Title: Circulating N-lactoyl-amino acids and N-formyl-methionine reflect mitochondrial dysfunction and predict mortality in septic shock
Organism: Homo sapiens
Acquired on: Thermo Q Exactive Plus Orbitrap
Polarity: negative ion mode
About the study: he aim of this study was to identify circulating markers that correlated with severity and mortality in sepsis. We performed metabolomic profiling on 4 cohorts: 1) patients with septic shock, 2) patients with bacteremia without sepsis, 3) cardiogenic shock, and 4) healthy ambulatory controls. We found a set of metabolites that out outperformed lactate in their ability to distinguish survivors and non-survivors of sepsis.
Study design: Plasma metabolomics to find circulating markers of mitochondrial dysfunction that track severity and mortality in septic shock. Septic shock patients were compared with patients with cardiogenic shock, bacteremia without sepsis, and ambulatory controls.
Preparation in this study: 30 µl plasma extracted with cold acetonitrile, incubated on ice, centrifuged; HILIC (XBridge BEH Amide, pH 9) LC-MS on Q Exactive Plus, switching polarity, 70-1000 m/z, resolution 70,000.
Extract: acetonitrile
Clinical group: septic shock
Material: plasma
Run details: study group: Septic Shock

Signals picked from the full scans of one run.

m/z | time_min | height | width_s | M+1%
226.028 | 6.22 | 1.7e5 | 14 | -
124.998 | 6.22 | 1.7e5 | 13 | -
927.468 | 6.22 | 1.6e5 | 10 | -
70.451 | 6.22 | 1.6e5 | 8 | -
791.982 | 6.24 | 9.3e5 | 10 | -
70.340 | 6.24 | 9.0e5 | 8 | -
586.974 | 6.24 | 8.8e5 | 14 | -
532.983 | 6.24 | 7.6e5 | 24 | -
809.023 | 6.24 | 6.7e5 | 7 | -
469.064 | 6.24 | 6.5e5 | 32 | -
657.499 | 6.24 | 6.0e5 | 10 | -
838.043 | 6.24 | 5.9e5 | 9 | -
594.990 | 6.24 | 5.8e5 | 10 | -
944.005 | 6.24 | 5.7e5 | 5 | -
669.479 | 6.24 | 5.4e5 | 11 | 47
739.501 | 6.24 | 5.4e5 | 8 | -
885.964 | 6.24 | 5.3e5 | 6 | -
710.481 | 6.24 | 5.2e5 | 10 | -
932.026 | 6.24 | 4.9e5 | 6 | -
860.995 | 6.24 | 4.9e5 | 10 | -
688.974 | 6.24 | 4.8e5 | 11 | -
390.034 | 6.24 | 4.4e5 | 10 | -
553.988 | 6.24 | 4.2e5 | 17 | -
635.992 | 6.24 | 4.0e5 | 13 | -
575.496 | 6.24 | 3.9e5 | 18 | -
140.009 | 6.24 | 2.9e5 | 26 | -
289.012 | 6.24 | 2.1e5 | 10 | -
691.194 | 6.24 | 1.8e5 | 10 | -
88.563 | 6.24 | 1.4e5 | 11 | -
71.162 | 6.24 | 1.4e5 | 9 | -
598.955 | 6.26 | 3.6e5 | 18 | -
802.954 | 6.26 | 2.7e5 | 15 | -
140.972 | 6.26 | 2.1e5 | 9 | -
450.980 | 6.28 | 7.7e5 | 22 | -
140.993 | 6.28 | 6.1e5 | 7 | -
368.977 | 6.28 | 5.9e5 | 22 | -
140.108 | 6.28 | 3.8e5 | 6 | -
141.000 | 6.28 | 3.4e5 | 7 | -
286.974 | 6.30 | 7.2e5 | 15 | -
101.025 | 6.30 | 4.5e5 | 31 | -
663.048 | 6.30 | 3.7e5 | 5 | -
113.025 | 6.30 | 3.4e5 | 17 | -
114.020 | 6.30 | 3.0e5 | 3 | -
128.035 | 6.30 | 2.8e5 | 7 | -
71.014 | 6.30 | 2.5e5 | 5 | -
261.059 | 6.30 | 2.5e5 | 3 | -
129.019 | 6.32 | 5.9e5 | 3 | -
166.984 | 6.32 | 5.1e5 | 5 | -
501.039 | 6.32 | 3.6e5 | 6 | -
539.033 | 6.32 | 3.0e5 | 5 | -
146.046 | 6.32 | 2.7e5 | 5 | -
293.176 | 6.32 | 2.2e5 | 5 | -
733.051 | 6.32 | 2.0e5 | 3 | -
255.233 | 6.32 | 1.8e5 | 87 | -
121.045 | 6.32 | 1.5e5 | 6 | -
253.032 | 6.32 | 1.2e5 | 5 | -
221.067 | 6.32 | 7.3e4 | 22 | -
238.093 | 6.32 | 5.7e4 | 21 | -
693.059 | 6.34 | 7.1e5 | 5 | 58
395.056 | 6.34 | 3.9e5 | 5 | 28
431.023 | 6.34 | 3.3e5 | 5 | -
135.027 | 6.34 | 2.9e5 | 6 | -
115.004 | 6.34 | 2.7e5 | 6 | -
117.016 | 6.34 | 2.6e5 | 6 | -
351.009 | 6.34 | 2.5e5 | 5 | -
261.073 | 6.34 | 2.4e5 | 5 | -
247.094 | 6.34 | 2.2e5 | 4 | -
78.265 | 6.34 | 1.9e5 | 5 | -
122.025 | 6.34 | 1.8e5 | 5 | -
158.939 | 6.34 | 1.7e5 | 5 | -
201.026 | 6.34 | 1.7e5 | 8 | -
283.264 | 6.34 | 1.4e5 | 8 | -
145.014 | 6.34 | 1.4e5 | 5 | -
605.005 | 6.34 | 1.3e5 | 6 | -
92.043 | 6.34 | 7.9e4 | 5 | -
644.998 | 6.34 | 7.5e4 | 6 | -
173.009 | 6.36 | 9.2e5 | 7 | 7
389.126 | 6.36 | 1.4e5 | 12 | -
102.064 | 6.36 | 8.2e4 | 21 | -
391.123 | 6.36 | 7.0e4 | 6 | -
100.004 | 6.36 | 4.7e4 | 19 | -
91.030 | 6.38 | 2.2e5 | 19 | -
215.010 | 6.38 | 1.4e5 | 22 | -
396.115 | 6.38 | 7.7e4 | 5 | -
499.219 | 6.38 | 6.9e4 | 10 | -
132.020 | 6.38 | 6.3e4 | 18 | -
150.056 | 6.38 | 6.1e4 | 18 | -
227.087 | 6.38 | 5.6e4 | 16 | -
129.092 | 6.38 | 4.5e4 | 19 | -
110.025 | 6.38 | 4.4e4 | 21 | -
94.005 | 6.38 | 4.1e4 | 18 | -
110.036 | 6.38 | 3.7e4 | 17 | -
204.971 | 6.40 | 7.9e5 | 18 | -
112.937 | 6.40 | 6.0e5 | 6 | -
164.978 | 6.40 | 2.8e5 | 14 | -
182.989 | 6.40 | 1.3e5 | 14 | -
162.960 | 6.40 | 9.7e4 | 13 | -
556.944 | 6.40 | 7.8e4 | 7 | -
126.905 | 6.40 | 7.4e4 | 12 | -
114.936 | 6.40 | 6.4e4 | 22 | -
614.986 | 6.40 | 5.3e4 | 7 | -
196.983 | 6.40 | 4.7e4 | 12 | -
680.958 | 6.40 | 4.5e4 | 9 | -
368.920 | 6.40 | 2.7e4 | 7 | -
100.986 | 6.42 | 9.4e5 | 17 | -
270.943 | 6.42 | 2.5e5 | 10 | -
352.946 | 6.42 | 2.4e5 | 11 | -
434.949 | 6.42 | 2.2e5 | 11 | -
516.952 | 6.42 | 1.7e5 | 14 | -
144.976 | 6.42 | 1.7e5 | 13 | -
392.939 | 6.42 | 1.3e5 | 10 | -
188.939 | 6.42 | 1.3e5 | 11 | -
474.941 | 6.42 | 1.2e5 | 10 | -
310.935 | 6.42 | 1.0e5 | 12 | -
540.913 | 6.42 | 9.8e4 | 7 | -
458.910 | 6.42 | 7.5e4 | 7 | -
203.068 | 6.42 | 7.2e4 | 10 | -
228.932 | 6.42 | 6.8e4 | 10 | -
376.907 | 6.42 | 6.0e4 | 7 | -
99.003 | 6.42 | 5.6e4 | 12 | -
123.902 | 6.42 | 5.4e4 | 16 | -
157.994 | 6.42 | 4.9e4 | 12 | -
99.004 | 6.42 | 4.4e4 | 6 | -
118.970 | 6.42 | 4.0e4 | 9 | -
498.903 | 6.42 | 3.9e4 | 7 | -
662.909 | 6.42 | 3.9e4 | 6 | -
728.881 | 6.42 | 3.7e4 | 6 | -
311.969 | 6.42 | 3.0e4 | 7 | -
135.971 | 6.42 | 2.7e4 | 16 | -
233.078 | 6.44 | 4.0e5 | 7 | 7
215.068 | 6.44 | 3.3e5 | 6 | -
118.041 | 6.44 | 1.7e5 | 21 | -
255.060 | 6.44 | 1.6e5 | 6 | -
262.955 | 6.44 | 6.5e4 | 13 | -
277.042 | 6.44 | 6.1e4 | 6 | -
223.082 | 6.44 | 4.5e4 | 18 | -
120.057 | 6.44 | 3.9e4 | 17 | -
499.912 | 6.44 | 3.7e4 | 5 | -
288.998 | 6.44 | 3.6e4 | 6 | -
507.927 | 6.44 | 3.5e4 | 6 | -
178.072 | 6.44 | 3.1e4 | 7 | -
118.005 | 6.44 | 3.0e4 | 16 | -
416.900 | 6.44 | 3.0e4 | 6 | -
384.951 | 6.44 | 3.0e4 | 7 | -
171.103 | 6.44 | 2.9e4 | 9 | -
102.038 | 6.44 | 2.9e4 | 14 | -
89.043 | 6.44 | 2.9e4 | 9 | -
107.025 | 6.44 | 2.7e4 | 12 | -
353.149 | 6.46 | 6.5e5 | 14 | -
185.076 | 6.46 | 4.9e5 | 9 | -
105.038 | 6.46 | 3.0e5 | 16 | -
229.094 | 6.46 | 2.2e5 | 14 | -
508.219 | 6.46 | 1.8e5 | 13 | -
255.048 | 6.46 | 1.3e5 | 6 | -
435.153 | 6.46 | 1.0e5 | 10 | -
352.146 | 6.46 | 9.0e4 | 14 | -
335.139 | 6.46 | 8.8e4 | 11 | -
123.048 | 6.46 | 7.5e4 | 11 | -
622.916 | 6.46 | 6.3e4 | 8 | -
171.041 | 6.46 | 4.9e4 | 9 | -
114.980 | 6.46 | 4.6e4 | 17 | -
638.947 | 6.46 | 4.1e4 | 7 | -
704.919 | 6.46 | 3.9e4 | 5 | -
412.168 | 6.46 | 3.9e4 | 7 | -
302.948 | 6.46 | 3.5e4 | 15 | -
92.035 | 6.48 | 8.0e5 | 18 | -
83.025 | 6.48 | 7.5e5 | 7 | -
416.145 | 6.48 | 2.0e5 | 10 | -
285.989 | 6.48 | 9.4e4 | 11 | -
122.968 | 6.48 | 4.5e4 | 13 | -
311.097 | 6.48 | 3.2e4 | 7 | -
686.870 | 6.48 | 3.1e4 | 5 | -
172.958 | 6.50 | 8.5e5 | 11 | -
318.020 | 6.50 | 1.0e5 | 10 | -
365.988 | 6.50 | 9.4e4 | 5 | -
135.045 | 6.50 | 3.1e4 | 17 | -
103.022 | 6.50 | 2.8e4 | 14 | -
274.105 | 6.52 | 7.8e5 | 6 | 12
296.086 | 6.52 | 1.2e5 | 5 | -
109.041 | 6.52 | 8.6e4 | 22 | -
123.057 | 6.52 | 3.0e4 | 16 | -
282.948 | 6.54 | 4.0e5 | 9 | -
190.036 | 6.54 | 4.0e5 | 4 | -
240.938 | 6.54 | 3.1e5 | 7 | -
149.009 | 6.54 | 2.5e5 | 4 | -
79.957 | 6.54 | 1.8e5 | 4 | -
111.009 | 6.54 | 1.7e5 | 6 | -
120.938 | 6.54 | 1.5e5 | 6 | -
411.021 | 6.54 | 1.4e5 | 5 | -
306.910 | 6.54 | 1.3e5 | 9 | -
433.002 | 6.54 | 9.8e4 | 5 | -
202.941 | 6.54 | 8.1e4 | 5 | -
237.871 | 6.54 | 6.0e4 | 9 | -
158.935 | 6.54 | 5.9e4 | 5 | -
236.078 | 6.54 | 5.7e4 | 6 | -
506.883 | 6.54 | 3.5e4 | 6 | -
264.899 | 6.54 | 2.8e4 | 6 | -
238.892 | 6.56 | 6.3e5 | 5 | -
260.873 | 6.56 | 5.9e5 | 5 | -
88.988 | 6.56 | 5.6e5 | 5 | -
